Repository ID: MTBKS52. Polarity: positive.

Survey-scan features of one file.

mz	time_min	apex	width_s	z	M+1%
526.491	17.31	4.9e1	4	-	-
601.497	17.31	4.6e1	9	-	-
326.861	17.31	2.9e1	13	-	-
637.594	17.32	6.1e1	9	-	-
628.527	17.32	5.1e1	14	-	-
182.190	17.32	4.0e1	10	-	-
752.660	17.32	2.6e1	5	-	-
571.542	17.32	2.1e1	3	-	-
517.405	17.32	2.0e1	5	-	-
614.517	17.33	5.3e1	7	-	-
600.508	17.33	4.8e1	7	-	-
508.454	17.33	3.8e1	5	-	-
401.922	17.33	3.0e1	7	-	-
170.094	17.33	1.4e1	12	-	-
651.607	17.34	5.9e1	3	-	-
540.508	17.34	5.4e1	5	-	-
524.489	17.34	5.0e1	9	-	-
744.647	17.34	4.9e1	7	-	-
639.621	17.34	4.1e1	5	-	-
558.467	17.34	3.5e1	6	-	-
215.122	17.34	3.3e1	5	-	-
521.446	17.34	2.7e1	12	-	-
729.625	17.34	2.6e1	4	-	-
505.423	17.34	2.0e1	4	-	-
480.426	17.34	1.9e1	5	-	-
654.569	17.34	5.8e1	4	-	-
563.488	17.34	5.4e1	3	-	-
730.649	17.34	4.8e1	6	-	-
149.933	17.34	1.4e1	4	-	-
362.912	17.35	4.8e1	10	-	-
574.487	17.35	4.5e1	3	-	-
569.543	17.35	3.6e1	5	-	-
703.614	17.35	3.6e1	4	-	-
566.852	17.35	2.8e1	7	-	-
511.474	17.35	2.4e1	4	-	-
186.142	17.35	1.5e1	4	-	-
577.503	17.36	6.0e1	15	-	-
603.516	17.36	5.8e1	16	-	-
670.567	17.36	5.3e1	10	-	-
413.250	17.36	3.7e1	5	-	-
823.478	17.36	3.1e1	6	-	-
544.440	17.36	3.0e1	12	-	-
498.864	17.36	2.3e1	10	-	-
639.601	17.37	5.0e1	8	-	-
553.502	17.37	4.7e1	4	-	-
561.476	17.37	4.0e1	25	-	-
498.473	17.37	3.3e1	6	-	-
530.440	17.37	1.9e1	5	-	-
599.606	17.37	1.4e1	4	-	-
540.518	17.38	5.7e1	14	-	-
567.520	17.38	4.9e1	5	-	-
534.469	17.38	4.8e1	4	-	-
712.612	17.38	4.2e1	6	-	-
643.549	17.38	4.1e1	3	-	-
528.516	17.38	3.0e1	8	-	-
519.428	17.38	2.5e1	5	-	-
601.504	17.39	5.9e1	5	-	-
611.594	17.39	4.2e1	7	-	-
304.965	17.39	3.6e1	4	-	-
599.481	17.39	3.6e1	8	-	-
455.298	17.39	3.4e1	5	-	-
547.471	17.39	2.9e1	7	-	-
494.434	17.39	2.5e1	4	-	-
768.652	17.39	2.1e1	5	-	-
518.444	17.39	2.1e1	5	-	-
591.518	17.40	6.0e1	5	-	-
617.529	17.40	5.5e1	5	-	-
589.502	17.40	4.5e1	4	-	-
657.558	17.40	4.0e1	2	-	-
508.444	17.40	3.9e1	2	-	-
573.469	17.40	3.7e1	3	-	-
506.441	17.40	2.9e1	9	-	-
788.725	17.40	1.8e1	5	-	-
705.619	17.41	4.3e1	4	-	-
563.483	17.41	4.2e1	7	-	-
215.118	17.41	2.2e1	5	-	-
718.650	17.42	5.8e1	12	-	-
716.628	17.42	5.0e1	7	-	-
575.494	17.42	4.9e1	5	-	-
669.567	17.42	4.2e1	3	-	-
764.665	17.42	2.3e1	5	-	-
595.561	17.43	5.7e1	6	-	-
696.607	17.43	5.5e1	6	-	-
560.474	17.43	5.0e1	8	-	-
728.652	17.43	4.5e1	6	-	-
273.161	17.43	4.2e1	2	-	-
510.473	17.43	3.7e1	5	-	-
763.687	17.43	2.6e1	5	-	-
574.502	17.44	5.6e1	3	-	-
657.548	17.44	5.3e1	5	-	-
1221.642	17.44	5.2e1	4	-	-
740.627	17.44	3.5e1	11	-	-
103.960	17.44	1.9e1	6	-	-
778.659	17.44	1.6e1	4	-	-
716.640	17.45	4.8e1	4	-	-
839.405	17.45	4.8e1	4	-	-
724.615	17.45	3.8e1	4	-	-
752.652	17.45	3.2e1	3	-	-
495.434	17.45	1.5e1	4	-	-
654.573	17.45	6.0e1	4	-	-
